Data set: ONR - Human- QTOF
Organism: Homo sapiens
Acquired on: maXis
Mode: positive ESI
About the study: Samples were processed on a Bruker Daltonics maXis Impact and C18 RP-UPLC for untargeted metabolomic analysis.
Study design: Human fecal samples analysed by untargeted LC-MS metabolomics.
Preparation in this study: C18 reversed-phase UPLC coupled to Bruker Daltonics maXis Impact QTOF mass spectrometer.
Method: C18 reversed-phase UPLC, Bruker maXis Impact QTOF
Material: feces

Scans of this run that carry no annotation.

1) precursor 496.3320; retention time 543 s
[121.1020,5]|[123.0816,6]|[125.0998,4]|[133.0865,3]|[139.1153,3]
[149.0992,3]|[223.0949,3]|[223.1346,3]|[227.1285,7]|[313.2773,5]
[455.3507,3]|[493.2371,3]|[493.3530,8]|[494.3648,6]|[494.5727,7]
[496.3326,100]

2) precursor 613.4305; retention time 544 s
[95.0869,1]|[97.0649,1]|[109.1032,1]|[140.0702,1]|[237.1110,1]
[255.2347,2]|[283.2646,3]|[299.2031,1]|[315.1565,1]|[317.1749,20]
[318.1779,4]|[319.2238,2]|[427.3576,4]|[428.3615,1]|[610.4219,1]
[610.5702,1]|[611.3266,1]|[611.4154,5]|[613.4312,100]

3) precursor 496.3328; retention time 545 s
[95.0878,5]|[97.1040,5]|[109.1012,4]|[125.0975,9]|[133.1013,5]
[171.1036,8]|[179.1104,6]|[227.1280,8]|[313.2727,9]|[447.3159,5]
[493.3520,19]|[494.3541,16]|[494.5682,6]|[496.3300,100]

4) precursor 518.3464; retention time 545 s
[109.0998,5]|[125.0967,6]|[159.1144,6]|[171.1027,6]|[209.0797,18]
[211.0938,7]|[309.2736,6]|[313.2801,13]|[405.2707,6]|[419.3302,6]
[515.3289,6]|[515.3796,15]|[516.3450,13]|[516.3798,14]|[518.3439,100]

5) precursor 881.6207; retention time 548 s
[552.3786,4]|[731.4243,3]|[877.5734,5]|[878.5798,7]|[879.5472,14]
[879.6854,3]|[881.6181,100]

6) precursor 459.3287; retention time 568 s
[184.8888,7]|[413.3390,6]|[456.3568,31]|[457.3095,5]|[457.3557,10]
[459.3245,100]

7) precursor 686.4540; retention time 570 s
[133.1002,5]|[165.0579,5]|[171.1189,5]|[227.1243,5]|[347.2192,4]
[387.2473,13]|[417.2269,4]|[683.4565,9]|[684.4497,6]|[686.4542,100]

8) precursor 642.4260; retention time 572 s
[95.0507,2]|[105.0717,3]|[125.0989,2]|[179.1067,2]|[188.1039,2]
[251.0888,2]|[284.2690,3]|[311.2954,4]|[312.3005,2]|[317.1736,13]
[318.1814,3]|[347.2207,4]|[387.2391,4]|[639.4395,4]|[639.6177,3]
[642.4265,100]

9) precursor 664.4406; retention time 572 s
[85.1047,4]|[95.0849,4]|[123.0408,4]|[158.9651,4]|[227.1281,4]
[237.1101,5]|[283.2682,4]|[311.2952,22]|[387.2514,5]|[493.3307,4]
[505.3653,4]|[661.4327,26]|[661.4709,36]|[662.4628,28]|[664.4417,100]

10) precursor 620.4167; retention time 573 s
[269.9380,5]|[287.9510,5]|[289.9435,6]|[331.9553,11]|[351.9622,8]
[353.9568,6]|[393.9748,20]|[413.9807,14]|[415.9747,11]|[455.9897,15]
[457.9860,7]|[475.9957,20]|[477.9897,38]|[540.0089,100]|[541.0087,9]
[558.0183,30]|[617.4439,6]|[620.4136,35]

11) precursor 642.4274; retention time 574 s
[135.1198,4]|[137.0608,6]|[149.0965,5]|[153.0536,4]|[161.0968,4]
[197.0751,4]|[242.8454,4]|[267.1259,4]|[283.2664,18]|[284.2662,9]
[312.2973,6]|[317.1717,27]|[347.2226,7]|[529.3580,4]|[621.4399,4]
[639.4390,8]|[639.6102,7]|[640.4196,4]|[640.4752,7]|[642.4263,100]

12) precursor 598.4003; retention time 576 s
[144.0777,2]|[184.8942,2]|[299.1655,2]|[540.3232,2]|[595.3264,2]
[595.4158,3]|[596.4070,3]|[598.3987,100]

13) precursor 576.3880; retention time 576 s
[207.1004,1]|[263.1654,3]|[335.2598,1]|[573.3898,3]|[573.4319,3]
[574.3685,1]|[574.4420,2]|[576.3867,100]

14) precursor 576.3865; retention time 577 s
[123.0404,1]|[161.0957,1]|[165.0534,1]|[179.0690,2]|[184.8911,3]
[207.1376,1]|[249.1466,1]|[263.1584,2]|[267.1695,1]|[291.1268,2]
[293.1858,1]|[321.1704,2]|[573.3840,4]|[573.4248,3]|[574.3763,2]
[574.4238,2]|[576.3857,100]

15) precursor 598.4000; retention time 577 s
[149.0966,3]|[181.0851,3]|[183.1190,3]|[184.8882,3]|[229.1611,3]
[257.1574,2]|[265.1032,3]|[275.1236,2]|[279.1607,2]|[287.0060,2]
[299.0599,3]|[595.3785,3]|[595.4401,6]|[596.3868,3]|[598.3981,100]

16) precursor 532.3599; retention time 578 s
[80.9480,3]|[97.1038,4]|[109.1063,2]|[125.0981,5]|[171.1025,6]
[184.8920,2]|[189.1125,7]|[227.1269,11]|[245.1375,6]|[282.2774,2]
[341.3031,4]|[342.3113,4]|[417.2989,2]|[512.4070,2]|[529.3602,2]
[529.4214,3]|[530.3593,3]|[530.4425,2]|[532.3606,100]

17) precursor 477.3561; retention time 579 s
[80.9491,7]|[179.1122,6]|[184.8869,6]|[237.1107,7]|[242.8479,6]
[307.1215,6]|[475.3369,11]|[477.3562,100]

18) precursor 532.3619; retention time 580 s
[125.0962,6]|[133.0862,4]|[171.1025,5]|[183.0282,3]|[184.8903,3]
[189.1132,3]|[200.9512,3]|[227.1286,4]|[341.3022,3]|[529.4236,5]
[532.3606,100]

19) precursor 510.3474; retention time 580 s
[125.0960,7]|[171.1039,5]|[184.8901,5]|[185.8938,3]|[507.3214,3]
[507.3745,10]|[508.3494,4]|[510.3470,100]

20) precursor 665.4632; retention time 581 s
[211.0946,8]|[235.2418,4]|[302.8230,5]|[311.2943,40]|[313.2742,6]
[353.1610,5]|[409.2221,12]|[410.2237,4]|[477.3546,11]|[494.4910,5]
[505.3524,11]|[547.3629,4]|[661.4572,4]|[662.4368,8]|[662.4725,14]
[662.5980,5]|[662.9460,6]|[663.4738,43]|[665.4621,100]

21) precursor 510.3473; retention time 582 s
[125.0959,6]|[193.0900,5]|[207.1080,4]|[467.3562,9]|[508.3712,7]
[508.5739,4]|[510.3460,100]

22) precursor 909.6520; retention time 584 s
[123.0445,4]|[184.8914,6]|[227.1285,4]|[905.6278,4]|[906.5750,5]
[909.6523,100]

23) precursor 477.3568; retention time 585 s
[145.1009,3]|[184.8901,11]|[197.0807,3]|[417.3744,3]|[474.3800,3]
[474.4062,3]|[475.3478,4]|[477.3565,100]

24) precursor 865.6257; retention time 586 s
[149.0963,6]|[863.5931,14]|[865.6249,100]

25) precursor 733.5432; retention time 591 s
[184.0764,5]|[197.0733,5]|[211.0940,8]|[431.2733,5]|[535.4008,5]
[663.4597,8]|[730.5118,7]|[731.4860,24]|[733.5479,100]

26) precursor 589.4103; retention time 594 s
[184.8922,6]|[249.1105,5]|[263.1647,7]|[333.1658,11]|[558.0184,7]
[587.4119,10]|[587.5497,84]|[589.4116,100]

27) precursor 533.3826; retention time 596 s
[158.9651,3]|[184.8911,12]|[249.1100,9]|[282.2789,7]|[531.3794,13]
[533.3848,100]

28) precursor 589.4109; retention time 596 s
[80.9501,4]|[123.0404,7]|[184.8904,8]|[242.8473,5]|[249.1069,5]
[263.1642,8]|[310.3116,5]|[333.1696,13]|[533.3770,6]|[558.0203,8]
[559.0289,6]|[586.0510,7]|[587.4167,14]|[587.5517,100]|[589.4175,45]

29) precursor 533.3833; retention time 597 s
[80.9489,3]|[184.8916,4]|[197.0794,2]|[224.1302,2]|[282.2825,5]
[387.1961,3]|[530.4200,2]|[531.3716,9]|[531.4366,3]|[533.3844,100]

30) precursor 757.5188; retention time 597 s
[80.9474,3]|[227.1341,3]|[533.3848,3]|[755.4495,4]|[755.5100,4]
[755.5564,3]|[757.5207,100]

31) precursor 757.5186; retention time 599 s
[163.1122,3]|[227.1342,3]|[265.1027,3]|[267.1245,3]|[754.5070,3]
[755.4712,3]|[755.5375,7]|[757.5194,100]

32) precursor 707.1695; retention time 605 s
[184.8896,2]|[223.0655,3]|[224.0663,2]|[225.0560,3]|[264.2661,2]
[284.8175,3]|[287.0053,4]|[299.0688,3]|[300.0592,2]|[343.0192,2]
[355.0704,2]|[356.0731,3]|[357.0724,7]|[371.1644,3]|[479.3718,2]
[692.4596,3]|[703.5375,2]|[704.4702,3]|[704.5147,3]|[705.4857,5]
[707.1703,100]

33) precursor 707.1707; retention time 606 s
[123.0427,2]|[140.0695,1]|[184.8859,1]|[223.0654,2]|[225.0582,1]
[226.0436,1]|[268.9995,2]|[284.8140,1]|[287.0141,1]|[301.0638,2]
[343.0162,1]|[346.7817,2]|[355.0695,2]|[356.0707,3]|[357.0718,4]
[358.0651,2]|[359.0347,2]|[361.0254,3]|[381.1966,1]|[431.0883,1]
[447.1144,1]|[705.4366,3]|[705.4879,4]|[707.1709,100]

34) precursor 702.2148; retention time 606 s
[223.0645,30]|[224.0668,9]|[225.0432,8]|[267.1171,7]|[281.0549,22]
[282.0549,8]|[285.0156,22]|[299.0610,28]|[329.1609,8]|[341.0215,18]
[355.0706,100]|[356.0698,29]|[357.0701,23]|[359.0309,44]|[360.0283,8]
[361.0268,13]|[371.1037,16]|[429.0886,15]|[430.0922,6]|[445.1275,7]
[699.4714,13]|[700.4855,8]

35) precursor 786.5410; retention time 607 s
[284.8181,5]|[285.8183,6]|[342.7768,7]|[477.3546,7]|[487.2676,6]
[786.5407,100]

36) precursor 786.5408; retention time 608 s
[117.0907,4]|[181.0885,4]|[284.8127,8]|[311.1522,3]|[486.2664,5]
[487.2745,5]|[784.4886,3]|[786.5399,100]

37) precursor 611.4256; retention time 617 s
[80.9491,6]|[123.0416,6]|[255.2355,5]|[277.1105,6]|[283.2642,16]
[284.2735,6]|[608.4572,6]|[609.3704,6]|[609.4059,5]|[609.4576,6]
[611.4269,100]

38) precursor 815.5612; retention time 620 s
[147.1148,4]|[195.0984,4]|[284.8178,4]|[813.5928,5]|[815.5630,100]

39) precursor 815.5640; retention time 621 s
[64.9780,2]|[123.0396,2]|[813.5866,2]|[815.5605,100]

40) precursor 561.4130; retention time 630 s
[125.0978,4]|[137.0581,6]|[184.8902,5]|[223.0967,4]|[237.1093,4]
[282.2787,22]|[299.3096,6]|[310.3151,10]|[327.3375,4]|[443.3072,4]
[559.4166,11]|[559.4714,8]|[559.5173,15]|[561.4105,100]

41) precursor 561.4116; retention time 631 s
[82.9479,7]|[123.0439,7]|[209.0794,8]|[282.2782,23]|[284.8106,5]
[309.3276,7]|[310.3155,25]|[327.3399,9]|[559.1298,14]|[559.3037,7]
[559.3737,13]|[559.4296,16]|[559.4683,13]|[559.5137,16]|[561.4146,100]

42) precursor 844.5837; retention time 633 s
[107.9693,3]|[137.0569,4]|[181.0839,3]|[844.5817,100]

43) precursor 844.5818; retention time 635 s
[123.0406,2]|[209.0753,2]|[284.8201,3]|[844.5817,100]

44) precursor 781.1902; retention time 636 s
[107.9679,2]|[123.0392,3]|[184.8885,2]|[223.0663,2]|[225.0684,3]
[281.0548,3]|[284.8142,3]|[285.0107,2]|[297.0852,3]|[299.0635,6]
[300.0645,3]|[341.0299,2]|[342.7755,2]|[355.0688,7]|[356.0739,7]
[357.0652,7]|[360.0343,2]|[361.0269,4]|[372.1027,3]|[373.1054,2]
[447.1073,2]|[779.5120,2]|[781.1883,100]

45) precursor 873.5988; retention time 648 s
[592.2648,4]|[593.2785,9]|[594.2739,5]|[871.5781,5]|[873.6004,100]

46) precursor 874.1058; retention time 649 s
[80.9490,3]|[208.9127,2]|[253.1440,3]|[593.2784,9]|[871.5928,3]
[872.5817,3]|[874.1033,100]

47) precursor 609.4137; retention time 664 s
[123.0411,5]|[209.0813,6]|[223.0965,4]|[237.1084,5]|[255.1262,6]
[310.3112,7]|[606.4195,5]|[607.3191,4]|[607.4075,4]|[607.5079,7]
[609.4149,100]

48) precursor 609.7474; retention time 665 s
[123.0447,6]|[181.0894,5]|[197.0779,5]|[223.0972,4]|[237.1100,4]
[265.1408,4]|[275.1210,4]|[283.2797,5]|[307.1560,4]|[310.3109,9]
[324.2873,4]|[606.4265,5]|[607.3021,4]|[607.4154,5]|[607.5424,4]
[609.7462,100]

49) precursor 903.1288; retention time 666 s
[123.0403,6]|[901.6169,7]|[903.1287,100]

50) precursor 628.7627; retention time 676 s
[97.0650,2]|[123.0435,5]|[137.0574,3]|[181.0855,3]|[184.8954,3]
[190.9008,2]|[255.1238,3]|[281.1005,2]|[296.1586,2]|[309.1729,2]
[311.1528,3]|[317.1763,5]|[625.3114,5]|[625.3904,4]|[625.9203,2]
[626.3130,2]|[626.4020,4]|[628.7607,100]

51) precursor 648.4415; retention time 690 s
[80.9481,3]|[107.9680,3]|[209.0797,2]|[217.1102,2]|[323.1489,4]
[475.3018,3]|[645.4807,3]|[646.4943,4]|[648.4420,100]
